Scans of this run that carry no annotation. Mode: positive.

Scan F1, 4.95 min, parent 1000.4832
ProductMz:
204.1023 229.1553 412.2907 413.2765 430.2943 448.3038 449.2979 462.2674 464.2820 466.3142 467.3182 480.2791 483.3414 488.2908 498.2873 499.2898 500.2976 504.2670 516.3025 517.3055 518.3071 533.3226 534.3176 538.2816 981.6067 982.6179 983.5937 998.6246
I:
108 80 186 77 220 123 91 531 92 999 373 355 120 83 541 211 92 77 697 193 85 564 123 288 604 290 135 90

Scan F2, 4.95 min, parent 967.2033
ProductMz:
187.0734 263.1099 263.1376 286.1663 412.2818 430.2909 431.2927 448.3012 449.2763 449.3061 462.2638 463.2716 464.2727 466.3150 467.3164 480.2794 481.2708 482.2896 483.2895 483.3491 488.2838 498.2855 516.2996 561.2996 948.6511 963.6122 964.6063 965.5996
I:
61 72 82 66 95 360 62 231 51 74 293 61 134 999 209 167 87 66 95 101 103 155 144 56 60 51 92 73

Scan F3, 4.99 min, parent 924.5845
ProductMz:
126.0263 337.2516 338.2558 347.2698 355.2599 365.2778 373.2750 383.2983 401.3051 462.2664 463.2676 464.2729 478.2649 480.2754 481.2778 482.2779 483.2845 496.2665 498.2866 499.2913 500.2910 516.2960 517.3010 518.2976 922.0119 923.0123
I:
26 120 44 21 24 25 37 22 24 999 304 108 23 759 252 80 26 41 583 135 32 184 74 32 852 203

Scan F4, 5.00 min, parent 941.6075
ProductMz:
136.0820 201.1192 201.1648 213.1562 337.2538 365.2737 373.2823 418.3298 450.3233 462.2671 463.2732 480.2732 481.2650 482.2690 495.2842 496.2765 498.2846 499.2931 516.2951 517.2980 518.2801 520.2764 531.2819 533.3265 534.3171 535.3236 536.2617 538.2791
I:
53 52 51 51 111 53 51 61 58 323 296 655 119 228 53 94 412 265 999 244 71 68 52 610 219 70 62 297

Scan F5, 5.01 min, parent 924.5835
ProductMz:
126.0262 337.2544 355.2573 462.2654 463.2667 464.2674 480.2769 481.2743 482.2790 483.2658 496.2707 498.2871 499.2886 500.2874 516.2962 517.2992 922.0086 923.0198
I:
25 49 40 393 165 73 442 166 67 20 28 207 85 33 87 26 999 225

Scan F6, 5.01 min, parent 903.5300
ProductMz:
199.1443 202.0840 219.1108 227.1262 227.1765 249.1574 263.1362 316.1622 317.1664 318.1712 326.2434 337.2496 376.2132 425.3090 462.2663 464.2885 475.2883 479.2278 480.2294 480.2815 481.2757 489.3103 490.3171 560.3760 588.3821 589.3655 685.4338 903.5425
I:
82 66 78 73 65 68 52 999 141 61 286 96 105 222 154 62 172 279 61 119 72 133 88 86 340 123 55 74

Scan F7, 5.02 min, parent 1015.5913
ProductMz:
101.0780 215.1389 229.1503 337.2599 462.2665 463.2661 464.2763 465.2806 480.2767 481.2765 482.2950 483.3030 496.2807 497.2773 498.2879 499.2913 500.2925 502.2827 516.2932 517.3011 518.2990 534.3218 538.2444 538.2845 539.2941 554.2457 560.2585 1015.6039
I:
58 88 58 119 791 265 322 206 999 280 254 68 71 53 733 160 97 69 271 164 63 82 53 145 120 54 92 55

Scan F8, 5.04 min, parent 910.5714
ProductMz:
187.1128 198.1238 337.2446 355.2636 355.2893 373.2614 374.2772 395.2933 460.2840 462.2644 463.2611 464.2807 465.2907 466.2939 467.2842 480.2752 481.2775 482.2884 483.3011 498.2842 499.2839 500.2765 500.3043 502.3112 503.3212 516.2957 517.2945 520.2741
I:
59 41 114 36 37 40 36 55 41 558 188 999 215 127 69 466 223 220 98 209 133 55 54 236 48 126 75 58

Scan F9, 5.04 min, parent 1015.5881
ProductMz:
186.0954 247.1497 264.1435 337.2437 355.2578 462.2664 463.2721 464.2740 465.2839 480.2758 480.3311 481.2807 481.3435 482.2927 483.2926 495.2972 498.2880 499.2862 500.2781 501.3088 502.3208 516.2979 517.2961 518.3029 534.3091 538.2753 877.2527 996.6179
I:
59 57 57 153 62 999 352 422 177 742 174 270 64 265 69 72 925 184 115 59 77 273 112 115 60 154 57 57

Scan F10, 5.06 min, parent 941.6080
ProductMz:
299.1350 355.2631 462.2664 463.2644 464.2660 475.1636 476.1718 480.2760 481.2635 482.2611 483.2689 496.2805 498.2866 499.2895 500.2803 514.3158 515.3156 516.2960 517.2969 518.2950 520.2767 533.3246 534.3115 535.3225 536.2557 536.3033 538.2776 539.2693
I:
131 92 803 334 147 203 95 716 520 164 90 74 969 348 138 67 67 999 504 150 64 393 288 123 111 240 493 86

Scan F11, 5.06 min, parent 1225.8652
ProductMz:
229.1521 353.2465 355.2606 356.2658 373.2729 374.2750 375.2769 389.2746 391.2843 392.2834 412.3027 413.3015 462.2651 464.2706 465.2907 480.2757 498.2820 516.2902 533.3176 538.2787 779.5520 801.5463 813.5460 815.5793 816.5679 817.5820 818.5880 819.5911
I:
33 41 240 113 999 308 31 62 357 100 167 36 49 42 33 73 80 84 40 39 36 48 37 90 42 138 160 49

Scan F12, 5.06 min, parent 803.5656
ProductMz:
111.0973 120.0832 129.1044 136.0804 185.1655 245.1491 323.2350 341.2456 342.2518 353.2443 355.2622 356.2596 359.2612 360.2651 361.2573 368.1569 371.2544 373.2793 377.2668 378.2693 393.2146 394.2254 395.2355 462.2704 480.2827 505.2008 554.2466 732.3939
I:
54 116 86 190 117 64 71 999 187 109 200 93 400 267 127 57 74 167 71 86 65 59 63 71 86 58 58 66

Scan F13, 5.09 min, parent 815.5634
ProductMz:
245.1532 253.1572 271.1682 272.1708 311.1982 317.2234 335.2344 336.2395 337.2520 341.2444 353.2465 354.2497 355.2601 356.2650 359.2552 371.2570 372.2582 373.2713 374.2768 389.2674 390.2700 391.2757
I:
99 34 164 28 22 34 214 67 30 28 999 258 332 53 20 440 148 339 68 607 159 57

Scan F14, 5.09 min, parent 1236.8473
ProductMz:
353.2447 371.2559 389.2680 390.2678 407.2756 424.3041 425.3071 426.3070 813.5517 814.5538 815.5552 830.5767 831.5830 832.5797
I:
52 23 130 43 46 999 268 41 245 131 33 201 94 25

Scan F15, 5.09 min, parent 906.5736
ProductMz:
337.2488 426.2963 444.3074 462.2639 462.3212 463.2712 464.2811 465.2848 466.2850 480.2769 480.3308 481.2755 481.3306 482.2896 483.2933 498.2868 499.2892 500.2992 502.3090
I:
26 31 53 153 40 53 999 318 64 144 128 41 52 226 65 76 26 66 36

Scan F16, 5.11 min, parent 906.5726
ProductMz:
426.2986 462.2676 462.3203 463.2639 464.2817 465.2842 466.2806 480.2784 480.3288 481.2712 481.3336 482.2910 483.2952 498.2836 500.2981 501.3068 502.3184
I:
22 70 39 24 999 240 90 61 56 20 35 230 64 23 59 26 41

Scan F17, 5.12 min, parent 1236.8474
ProductMz:
353.2489 389.2640 424.3052 425.3081 426.3250 427.3087 462.2696 463.2661 464.2774 465.2767 482.2950 483.2870 498.2942 499.2886 500.3081 516.2938 520.2687 725.3936 795.5201 813.5502 814.5601 830.5873 831.3792 831.5789 1053.5791 1168.6222 1182.3925 1233.8021
I:
92 145 999 287 43 68 50 46 228 54 53 50 77 80 82 122 55 54 58 209 91 209 43 61 51 47 55 46

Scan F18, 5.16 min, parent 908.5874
ProductMz:
462.2644 464.2809 465.2835 466.2823 480.2754 482.2909 483.2947 498.2863 500.3015 501.3026
I:
38 999 280 93 49 266 61 28 196 69

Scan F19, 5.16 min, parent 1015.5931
ProductMz:
126.0219 136.0806 337.2484 338.2521 339.2641 355.2562 460.2505 462.2078 462.2656 463.2724 464.2799 465.2817 466.2887 480.2743 481.2819 482.2921 483.2927 484.2838 498.2856 499.2906 500.3027 501.3061 516.2960 517.2962 518.2953 520.2562 522.2891 999.6211
I:
42 32 66 31 39 44 40 52 999 219 951 326 79 785 165 547 184 51 630 247 421 155 275 128 33 44 69 49

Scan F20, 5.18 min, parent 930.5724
ProductMz:
120.0837 251.0992 337.2419 397.2675 431.2740 462.2625 463.2686 464.2767 465.2842 466.2694 480.2663 481.2799 482.2879 483.2909 484.2901 486.2677 499.2859 500.3037 501.3027 502.2937 504.2701 505.2755 520.2704 521.2761 522.2847 523.2885 524.2901 538.2722
I:
57 30 34 36 55 80 87 162 156 52 36 87 108 75 49 49 47 72 61 44 203 67 52 29 999 383 117 30

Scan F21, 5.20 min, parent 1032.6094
ProductMz:
462.2652 464.2783 465.2839 466.2780 480.2723 481.2759 482.2892 483.2992 498.2841 499.2899 500.3004 501.3039 502.2972 516.2968 517.2993 518.2817 522.2813 533.3197 534.3304 535.3300 538.2856 539.2714 999.6054 1000.6032 1015.5962 1016.6122 1017.5856 1032.6010
I:
239 789 279 80 317 87 348 106 594 254 999 248 100 821 197 74 165 335 208 74 92 72 350 213 597 309 139 329

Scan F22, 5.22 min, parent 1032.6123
ProductMz:
462.2653 463.2684 464.2780 465.2856 480.2740 481.2789 482.2885 483.2941 498.2852 499.2858 500.2990 501.3033 502.3046 516.2972 517.3091 518.3327 522.2874 533.3203 534.3209 538.2797 952.6609 999.6080 1000.5991 1015.6012 1016.6051 1017.5959 1018.6077 1021.5853
I:
223 135 680 268 331 86 399 92 602 200 999 247 145 709 239 96 208 352 147 180 93 251 170 412 248 86 89 114

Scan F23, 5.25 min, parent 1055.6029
ProductMz:
462.2709 464.2799 465.2902 466.2766 470.2144 480.2724 482.2913 484.2883 500.3037 501.3056 502.3134 516.2890 522.2875 523.2925 533.3192 534.3315 538.2775 539.2854 556.3281 1015.5887 1021.5889 1022.5655 1037.5811 1038.5304 1038.5884 1039.5664 1052.4988 1053.5403
I:
182 999 285 96 120 100 312 87 752 202 116 151 343 176 96 126 348 109 161 102 194 108 372 167 222 146 119 346

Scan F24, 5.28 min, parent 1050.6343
ProductMz:
218.1519 319.2007 357.1448 462.2642 463.2730 464.2807 465.2839 480.2757 482.2886 498.2852 500.3004 501.3108 516.2993 517.3278 522.2818 523.2864 533.3279 538.2841 539.2819 999.6118 1000.6560 1015.5865 1031.5759 1032.5938 1033.6023 1033.6488 1037.5652 1038.5852
I:
147 113 101 147 111 999 352 207 354 165 499 195 420 127 226 102 251 281 119 228 145 145 155 250 137 97 278 145

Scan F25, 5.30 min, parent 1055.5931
ProductMz:
244.0955 337.2484 462.2622 463.2764 464.2826 465.2819 480.2737 482.2859 498.2836 500.2990 501.2689 501.3017 520.1956 522.2826 523.2820 524.2952 533.3199 538.2801 539.2853 540.2848 544.2645 560.2573 1022.5677 1037.5645 1038.5636 1039.5924 1044.5476 1053.5514
I:
198 132 232 124 731 104 156 331 282 360 105 170 111 958 148 255 112 999 310 182 159 171 104 254 291 151 112 150

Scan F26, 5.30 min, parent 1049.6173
ProductMz:
244.0908 319.1972 357.1378 462.2654 464.2804 465.2823 480.2780 482.2931 483.3000 498.2853 500.2984 501.3075 502.3025 516.2968 517.3242 520.2722 522.2889 523.2920 533.3221 534.3152 538.2761 1000.6029 1015.5912 1016.5778 1031.5874 1032.5983 1033.6150 1037.5710
I:
102 111 171 400 999 174 348 225 205 206 448 213 165 428 254 131 262 128 219 182 348 163 148 180 209 361 139 231

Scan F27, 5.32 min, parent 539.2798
ProductMz:
86.1044 123.1204 147.1214 148.0060 184.0761 185.0788 227.1410 319.2391 337.2466 338.2437 359.2364 377.2399 378.2512 395.2530 396.2630 413.2620 414.2637 484.1551 484.2478 485.2456 486.2599 502.2578 503.2638 504.2749 520.2290 520.2661 521.2573 522.2833
I:
55 57 61 999 336 70 57 94 82 63 97 118 55 362 138 337 61 69 444 72 126 233 135 74 71 119 82 77

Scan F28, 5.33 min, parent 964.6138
ProductMz:
120.0793 208.0753 242.1521 244.0918 343.1530 429.2744 456.7010 458.1710 462.2737 463.2607 464.2809 465.2898 480.2704 482.2886 483.2882 498.2821 500.2979 501.3075 502.2893 505.2851 516.2966 522.2905 526.3082 553.3010 554.2369 644.2465 814.3647 964.6195
I:
75 65 58 109 61 63 63 59 220 73 673 340 103 306 204 113 999 345 84 75 142 156 60 65 79 69 61 61

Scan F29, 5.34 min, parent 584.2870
ProductMz:
86.1028 93.0722 109.1128 122.1022 135.1192 144.0080 145.1176 148.1194 164.0366 189.1442 193.1195 209.1445 241.1947 243.2102 244.2202 245.2217 253.1947 271.2014 272.2161 289.2184 290.2238 304.1793 361.2581 395.0974 408.2441 492.1611 506.1690 541.2431
I:
47 48 39 41 119 37 38 43 39 36 54 47 37 999 271 56 46 110 53 253 59 39 36 39 39 39 43 38

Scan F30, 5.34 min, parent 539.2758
ProductMz:
105.0738 148.0060 184.0756 185.0703 211.1143 218.1649 295.2036 337.2537 338.2560 359.2344 377.2103 386.3140 395.2533 413.2651 414.2771 484.2480 484.3367 485.2487 486.2628 502.2204 502.2586 503.2657 504.2680 520.1583 520.2391 521.2438 522.2705 539.2770
I:
68 999 429 65 45 42 72 67 135 43 43 62 235 338 169 370 42 74 107 157 280 81 92 48 107 55 64 169

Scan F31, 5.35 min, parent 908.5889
ProductMz:
120.0876 129.1052 157.1012 159.0993 201.1667 216.1015 231.1163 255.1654 299.1409 302.1405 338.1693 340.1769 368.1911 414.1609 462.2598 463.2740 464.2801 465.2854 466.2753 480.2805 482.2903 483.2957 484.2901 498.2934 500.3003 501.3103 502.3090 755.3877
I:
30 32 24 24 28 25 30 25 25 31 24 36 26 23 49 34 999 352 46 79 254 113 39 35 308 100 53 28

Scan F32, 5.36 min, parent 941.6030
ProductMz:
86.0997 129.1058 130.0654 355.2606 356.2659 373.2774 399.3263 417.3379 462.2639 463.2655 464.2695 465.2924 480.2762 481.2750 482.2761 497.2891 498.2871 499.2954 500.2943 516.2959 517.2983 518.3028 522.2872 530.2535 533.3185 534.3297 535.3214 538.2659
I:
52 58 54 54 55 117 53 82 279 101 135 68 452 151 60 84 565 228 96 999 270 85 79 66 500 99 64 102

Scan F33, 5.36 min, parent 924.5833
ProductMz:
129.1052 215.1368 285.1986 321.2063 337.2518 373.2734 462.1916 462.2639 463.2696 464.2787 465.2830 466.2881 480.2751 481.2785 482.2917 483.2921 496.2701 498.2868 499.2918 500.3034 501.3052 502.2946 514.2718 516.2963 517.2972 518.3054 922.0091 923.0129
I:
20 20 24 25 89 59 21 709 211 395 80 25 513 125 239 55 23 397 105 459 113 37 26 242 76 36 999 289

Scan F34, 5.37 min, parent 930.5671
ProductMz:
129.1046 355.2622 373.2695 426.3155 462.2642 463.2725 464.2741 465.2815 466.2852 480.2786 481.2836 482.2768 483.2872 484.2940 486.2606 498.2848 499.2943 500.2957 501.3113 502.2944 504.2744 505.2822 520.2661 520.3165 522.2812 523.2864 524.2877 526.3655
I:
36 57 66 30 70 36 152 129 47 32 59 103 53 31 39 31 41 56 70 61 132 47 58 38 999 289 67 36

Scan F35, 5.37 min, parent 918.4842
ProductMz:
120.0836 157.1256 159.0909 207.1131 337.2527 355.2570 373.2654 427.3312 462.2604 464.2863 471.3201 478.2544 480.2737 482.2941 496.2634 498.2827 500.3010 501.2960 507.2767 508.2924 508.3840 510.2367 510.3258 511.2523 512.3637 514.2012 516.2971 818.6085
I:
285 278 246 217 312 410 537 211 185 999 188 217 322 217 275 404 555 256 449 227 209 217 217 204 214 193 645 201

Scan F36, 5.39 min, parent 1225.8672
ProductMz:
355.2610 356.2650 373.2715 374.2751 391.2818 781.5594 799.5693 800.5728 801.5771 817.5811 818.5843 819.5867 820.5892
I:
117 26 461 115 65 38 165 87 24 999 769 221 31

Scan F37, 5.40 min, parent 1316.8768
ProductMz:
373.2750 464.2805 482.2931 483.2947 498.2784 498.3416 499.3467 500.3026 501.3037 502.3047 503.3038 817.5844 908.5921 909.5980 910.5951
I:
43 68 119 44 28 68 21 999 286 84 22 42 349 182 47

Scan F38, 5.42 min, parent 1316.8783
ProductMz:
373.2683 464.2770 465.2818 482.2914 483.2937 484.2981 498.2876 498.3405 500.3016 501.3062 502.3031 817.5842 818.5817 908.5895 909.5900 910.5999 911.5847
I:
43 128 25 133 37 20 22 39 999 206 83 29 22 261 182 68 21

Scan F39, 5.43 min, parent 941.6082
ProductMz:
355.2600 373.2696 374.2698 399.3218 417.3327 418.3423 426.3154 462.2679 463.2681 464.2812 480.2777 481.2789 482.2732 497.2876 498.2858 499.2847 500.2805 501.2855 515.3061 516.2998 517.3007 518.2991 530.3381 531.3219 533.3256 534.3243 535.3305 538.2754
I:
136 80 65 81 99 51 60 394 72 77 453 132 46 128 785 199 77 39 49 999 312 168 119 42 542 209 104 136

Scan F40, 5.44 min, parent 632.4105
ProductMz:
123.0537 130.0576 176.0891 179.0556 201.1487 223.0959 245.1565 258.1635 261.1554 330.1707 355.2600 356.2625 357.2665 373.2716 374.2808 391.2744 428.7819 431.2704 432.2720 437.2989 441.2450 447.2473 455.3027 464.2747 465.2471 484.2599 538.2427
I:
52 47 52 50 51 67 45 45 51 52 999 282 52 420 156 52 45 48 45 51 45 60 60 63 123 50 47

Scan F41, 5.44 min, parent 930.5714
ProductMz:
118.0917 355.2625 373.2762 374.2721 397.2686 431.2756 462.2685 463.2654 464.2731 465.2825 467.2757 480.2901 482.2680 484.2967 486.2642 498.2843 500.2622 500.3008 501.3032 502.3028 504.2747 508.3611 520.2621 522.2839 523.2853 524.2905 526.3724 538.2902
I:
76 76 49 53 105 55 121 42 181 144 45 40 78 37 87 51 52 151 172 36 128 147 76 999 432 85 83 60

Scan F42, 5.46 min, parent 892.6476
ProductMz:
129.1045 136.0772 187.0993 279.1308 355.2657 356.2717 373.2729 374.2750 413.3000 414.3039 431.3116 432.3202 433.3148 449.3203 450.2959 462.2675 464.2830 465.2868 468.3118 469.3139 482.2894 482.3413 483.2915 484.3603 485.3660 486.3702 489.3150 500.2960
I:
110 46 45 79 187 57 199 48 557 76 761 209 41 114 53 41 393 150 67 57 126 75 46 999 283 103 85 51

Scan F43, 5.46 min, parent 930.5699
ProductMz:
118.0852 120.0805 240.1307 356.2635 373.2773 397.2740 462.2692 463.2797 464.2761 465.2825 480.2809 481.2758 482.2817 484.2932 500.2914 501.3039 502.3049 503.2960 504.2737 508.3588 518.2886 520.2670 522.2847 523.2867 524.2891 524.3491 538.2709 837.7429
I:
37 47 36 49 56 66 43 44 84 87 40 46 48 36 116 92 50 36 171 73 42 47 999 278 114 40 57 35

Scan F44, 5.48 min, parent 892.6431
ProductMz:
120.0846 129.1042 136.0784 173.1273 187.1434 244.0934 279.1326 338.2500 355.2646 356.2710 373.2705 413.2997 414.3022 429.2989 431.3127 432.3106 449.3219 450.2698 450.3175 464.2824 465.2834 482.3408 484.3607 485.3138 485.3637 489.3136 500.3046 554.2418
I:
133 85 94 60 62 88 485 73 161 56 148 468 170 65 733 174 148 95 57 455 207 140 999 53 346 67 98 84

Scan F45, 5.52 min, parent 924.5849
ProductMz:
213.1631 227.1425 319.2499 337.2536 355.2607 369.2860 373.2736 443.2439 462.2689 463.2720 464.2782 465.2784 480.2765 481.2795 482.2948 483.2956 498.2892 499.2900 500.2999 501.3150 502.3134 516.2955 517.2954 518.3250 922.0141 922.8445 923.0182
I:
22 21 21 40 23 21 49 21 374 135 188 33 350 105 105 21 200 111 166 56 29 115 33 24 999 22 307

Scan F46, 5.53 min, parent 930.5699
ProductMz:
87.0562 118.0938 120.0850 136.0821 159.0868 168.0710 197.1256 211.1434 303.1626 338.2594 355.2735 428.2990 431.2891 462.2599 463.2456 463.2754 464.2784 465.2774 482.2902 482.3225 483.2889 500.3037 504.1934 504.2739 522.2868 523.2854 524.2761 538.2613
I:
71 100 118 125 133 76 103 65 66 65 68 105 109 69 128 116 377 81 105 76 110 106 68 301 999 446 172 77

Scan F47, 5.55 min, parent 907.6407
ProductMz:
110.0756 136.0803 337.2530 339.2599 355.2568 427.3181 428.2998 429.3016 446.3047 447.3114 462.2689 463.2704 464.2021 464.2800 465.2827 465.3292 466.2762 480.2695 480.3128 482.3264 483.3339 484.3045 498.2852 500.2998 501.3013 502.2976 504.3082 560.2587
I:
32 53 122 31 76 31 179 76 314 110 89 44 31 910 208 59 49 57 47 999 303 64 34 253 55 38 123 34

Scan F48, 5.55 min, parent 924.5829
ProductMz:
462.2621 463.2600 464.2777 465.2868 480.2792 481.2736 482.2907 498.2829 499.2734 500.3036 501.2995 516.2968 921.9034 922.0109 923.0149
I:
220 59 88 21 158 37 62 121 27 71 23 63 22 999 141

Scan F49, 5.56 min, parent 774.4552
ProductMz:
84.0895 113.0247 120.0864 159.0948 174.0932 180.0671 191.1093 203.1280 211.1449 227.1574 279.2325 281.1954 309.2463 313.1945 337.1870 355.2683 367.1591 367.2447 368.2477 378.0605 452.2727 462.2781 464.2817 483.2411 489.3091 556.2842 591.1988 774.4525
I:
44 47 67 46 54 59 45 65 87 50 52 50 68 49 74 58 50 999 195 51 64 70 98 48 45 47 49 142

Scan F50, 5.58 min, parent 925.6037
ProductMz:
86.1032 110.0737 120.0832 129.1079 159.0912 200.1486 337.2548 355.2618 357.2785 462.2673 463.2698 464.2811 480.2747 481.2755 482.2908 483.2905 498.2889 499.2902 500.2976 516.3015 517.3034 518.2875 520.2632 533.3355 544.2710 922.0101 923.0165 924.0006
I:
44 34 28 36 37 44 51 30 30 253 63 166 221 68 115 35 159 62 105 133 68 43 28 26 41 999 346 50

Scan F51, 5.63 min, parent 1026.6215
ProductMz:
102.0589 169.1027 176.0793 183.0754 188.1076 265.1190 313.1485 315.1628 332.1231 337.2201 359.1874 418.2319 462.2666 464.2787 480.2820 486.3620 496.2875 498.2830 516.2988 522.2646 523.3796 538.2753 545.3749 560.2600 615.3006 617.3345 618.3307 619.3431
I:
56 62 56 65 63 61 105 67 73 61 59 61 72 84 105 151 66 71 92 73 69 61 76 82 112 999 312 152

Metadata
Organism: Mus musculus
Mass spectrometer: maXis 4G
Treatment: taurocholic acid gavage
Extract: methanol-water (7:3)
Material: duodenum
Data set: Bile acids gavage experiment
